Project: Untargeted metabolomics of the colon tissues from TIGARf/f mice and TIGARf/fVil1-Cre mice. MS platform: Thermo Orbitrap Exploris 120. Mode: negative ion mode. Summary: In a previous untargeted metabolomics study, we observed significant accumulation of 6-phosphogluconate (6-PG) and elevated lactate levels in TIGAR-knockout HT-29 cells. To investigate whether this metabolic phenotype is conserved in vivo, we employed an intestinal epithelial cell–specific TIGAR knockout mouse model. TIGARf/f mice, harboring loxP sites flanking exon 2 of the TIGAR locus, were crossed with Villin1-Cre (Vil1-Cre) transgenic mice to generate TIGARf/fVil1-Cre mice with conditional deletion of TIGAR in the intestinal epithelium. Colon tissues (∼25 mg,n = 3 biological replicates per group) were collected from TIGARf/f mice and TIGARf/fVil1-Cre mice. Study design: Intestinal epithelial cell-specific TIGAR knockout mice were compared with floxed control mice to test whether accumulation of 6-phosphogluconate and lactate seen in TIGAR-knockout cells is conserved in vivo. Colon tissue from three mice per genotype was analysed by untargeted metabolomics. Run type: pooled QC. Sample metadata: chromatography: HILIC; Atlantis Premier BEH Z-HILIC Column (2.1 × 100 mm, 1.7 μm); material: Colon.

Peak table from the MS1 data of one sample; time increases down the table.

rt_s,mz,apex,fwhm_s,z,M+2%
170,171.9469,3.0e4,4,-,-
170,626.9320,2.7e4,8,-,-
170,228.1605,2.7e4,2,-,-
170,231.0361,2.4e4,5,-,-
170,119.9470,3.0e5,1,-,-
170,126.9050,3.0e5,1,-,-
170,90.0278,1.6e5,15,1,-
170,162.0772,4.6e4,7,-,-
170,130.0874,1.7e5,4,-,-
170,253.0306,2.3e4,3,-,-
171,191.9838,3.1e4,35,-,-
171,593.9420,2.8e4,9,-,-
171,119.9470,3.2e5,3,-,-
171,74.0249,2.9e5,2,-,-
171,141.0207,2.9e4,2,-,-
171,203.0740,2.4e4,46,-,-
172,120.0316,1.8e5,5,-,-
172,185.0110,2.4e4,22,-,-
172,134.0473,4.7e5,3,-,-
172,154.9474,1.4e5,5,-,-
172,141.0133,3.0e4,6,-,-
172,126.9051,2.9e5,2,-,-
172,116.9285,2.9e5,1,-,-
172,135.0313,8.7e4,6,-,-
172,161.0217,3.3e4,4,-,-
172,110.0248,2.3e4,4,-,-
172,441.0173,2.3e4,5,-,-
173,236.9713,1.0e5,95,-,-
173,342.9838,2.6e4,15,-,-
173,235.9792,2.5e4,4,-,-
174,284.0322,2.9e4,3,-,-
174,133.0269,2.6e4,23,-,-
174,126.9051,3.2e5,2,-,-
174,154.9474,1.4e5,3,-,-
174,478.9845,2.6e4,4,-,-
174,201.0191,3.0e4,7,-,-
174,134.0473,4.9e5,1,-,-
174,130.0874,1.9e5,9,-,-
175,116.0717,1.9e5,7,-,-
175,116.9286,2.9e5,5,-,-
175,119.9470,3.1e5,2,-,-
175,184.0102,1.1e5,2,-,-
175,201.0318,2.6e4,4,-,-
175,144.9948,2.3e4,6,-,-
175,709.0181,2.2e4,2,-,-
176,126.9050,3.0e5,1,-,-
176,465.9835,5.4e4,8,-,-
176,125.0432,2.5e4,18,-,-
176,114.0561,1.9e5,2,-,-
176,141.0133,3.0e4,4,-,-
176,221.1547,2.8e4,25,-,-
176,184.0102,9.5e4,2,-,-
176,183.0047,8.3e4,63,-,-
177,403.0000,6.8e4,37,-,-
177,134.8662,2.7e4,15,-,-
177,111.0200,1.9e5,10,-,-
177,176.9810,7.6e4,56,-,-
177,234.9812,2.7e4,12,-,-
177,710.9852,2.3e4,8,-,-
177,141.0191,8.6e4,3,-,-
177,146.0347,3.3e4,46,-,-
177,277.2173,2.3e4,5,-,-
177,90.0280,1.2e5,2,-,-
178,179.0561,4.1e5,8,-,-
178,331.2643,2.9e4,19,-,-
178,184.0102,1.2e5,3,-,-
178,135.0313,8.9e4,4,-,-
179,157.0357,8.3e4,59,-,-
179,568.9736,2.4e4,27,-,-
179,146.9627,2.4e4,3,-,-
179,114.0561,1.9e5,3,-,-
179,147.0299,2.4e4,9,-,-
179,238.9686,2.4e4,31,-,-
179,126.9051,3.1e5,3,-,-
179,664.8999,2.3e4,3,-,-
180,688.9442,3.0e4,2,-,-
181,134.0473,5.0e5,6,-,-
181,179.0561,4.3e5,2,-,-
181,184.0102,1.2e5,6,-,-
181,116.9286,3.2e5,4,-,-
181,119.9470,3.2e5,5,-,-
181,111.0200,1.8e5,3,-,-
181,735.9538,2.9e4,16,-,-
181,441.0174,2.3e4,2,-,-
181,160.0377,4.2e4,7,-,-
181,95.0251,2.5e4,5,-,-
182,116.9725,2.3e5,10,-,-
182,125.9003,7.1e4,7,-,-
182,833.9291,2.5e4,8,-,-
182,304.2364,4.7e4,30,-,-
182,134.0472,5.0e5,1,-,-
182,126.9051,3.2e5,4,-,-
182,276.9430,2.7e4,11,-,-
182,115.0037,2.4e4,3,-,-
182,695.0102,2.4e4,3,-,-
183,119.9470,3.1e5,2,-,-
183,116.0717,1.8e5,3,-,-
183,250.9761,3.3e4,2,-,-
183,201.0192,3.0e4,7,-,-
183,110.0248,2.4e4,14,-,-
183,146.9620,2.3e4,2,-,-
183,770.9466,2.3e4,2,-,-
183,666.9511,3.6e4,2,-,-
183,724.9092,2.3e4,15,-,-
183,426.9609,3.9e4,2,-,-
183,342.9839,2.5e4,7,-,-
183,234.9758,2.4e5,102,-,-
183,157.9707,2.2e4,14,-,-
184,201.0318,2.8e4,3,-,-
184,625.9558,2.3e4,8,-,-
184,593.9419,2.3e4,4,-,-
184,205.9975,2.3e4,4,-,-
184,162.9399,1.2e5,5,-,-
184,131.0714,2.5e4,31,-,-
184,179.9556,2.4e4,20,-,-
184,179.0561,4.4e5,2,-,-
184,116.9725,2.6e5,5,-,-
184,158.9391,1.3e5,83,-,-
184,135.0313,9.3e4,2,-,-
184,284.0325,2.8e4,9,-,-
184,483.0008,2.7e4,19,-,-
185,141.0203,3.2e4,8,-,-
185,329.2486,2.5e4,3,-,-
185,691.9174,2.5e4,15,-,-
185,121.0156,2.3e4,8,-,-
185,204.0264,5.7e4,13,-,-
185,360.9889,2.4e4,21,-,-
185,624.9646,2.8e4,8,-,-
185,629.9889,2.6e4,5,-,-
185,709.0187,2.3e4,4,-,-
185,683.1011,2.3e4,13,-,-
185,320.9972,6.8e4,11,-,-
185,260.9814,2.7e4,13,-,-
185,298.1296,2.5e4,17,-,-
185,830.9564,2.3e4,19,-,-
186,130.0874,1.9e5,3,-,-
186,166.9838,2.4e4,11,-,-
186,642.9901,2.3e4,20,-,-
186,116.9286,3.2e5,5,-,-
186,89.0264,3.0e4,6,-,-
186,523.0198,2.7e4,23,-,-
186,238.9686,2.6e4,4,-,-
186,111.0200,1.8e5,4,-,-
187,179.0561,4.3e5,3,-,-
187,126.0309,1.5e5,134,-,-
187,135.0313,1.0e5,5,-,-
187,109.0156,2.5e4,26,-,-
187,119.9470,3.5e5,5,-,-
187,184.0101,1.3e5,1,1,-
187,463.0103,8.7e4,101,-,-
187,201.0194,3.0e4,4,-,-
187,425.0398,2.8e4,25,-,-
187,358.9455,2.5e4,9,-,-
188,127.0150,2.7e4,19,-,-
188,179.0561,4.4e5,1,-,-
188,114.9493,2.4e4,16,-,-
188,75.0088,7.7e4,38,-,-
188,271.9739,2.4e4,4,-,-
188,115.0401,2.4e4,3,-,-
189,235.9737,2.0e5,100,-,-
189,74.0248,3.5e5,11,-,-
189,306.2520,2.3e4,2,-,-
189,116.9286,3.1e5,3,-,-
189,116.9725,2.3e5,2,-,-
189,158.0366,2.5e4,6,-,-
189,155.9470,2.4e4,29,-,-
189,398.9815,2.3e4,38,-,-
189,448.0365,6.9e4,37,1,-
189,413.9614,2.4e4,8,-,-
189,112.0153,2.3e4,22,-,-
189,442.9921,2.2e4,4,-,-
190,74.0248,3.0e5,2,-,-
190,118.9696,9.0e4,47,-,-
190,80.0016,3.5e4,3,-,-
190,614.0139,2.5e4,5,-,-
190,379.0033,2.8e4,31,-,-
190,116.9286,3.4e5,4,-,-
190,87.0087,6.7e4,63,-,-
190,93.0094,2.9e4,11,-,-
190,610.9576,2.5e4,4,-,-
190,174.9925,6.0e4,27,-,-
190,238.9940,2.3e4,7,-,-
190,416.9721,2.3e4,4,-,-
191,151.0262,2.4e4,25,-,-
191,119.9470,3.3e5,5,-,-
191,114.0561,1.9e5,31,-,-
191,194.9059,1.8e5,19,-,-
191,111.0200,1.8e5,7,-,-
192,735.9541,2.9e4,4,-,-
192,480.9847,2.9e4,21,-,-
192,629.9889,2.6e4,21,-,-
192,173.1183,2.5e4,21,-,-
192,89.0226,3.6e4,5,-,-
192,186.0077,3.3e4,21,-,-
192,560.9877,2.3e4,5,-,-
192,135.0313,7.6e4,2,-,-
192,91.0287,4.2e4,19,-,-
192,628.9825,3.5e4,18,-,-
192,833.9281,2.7e4,18,-,-
192,89.0262,3.0e4,3,-,-
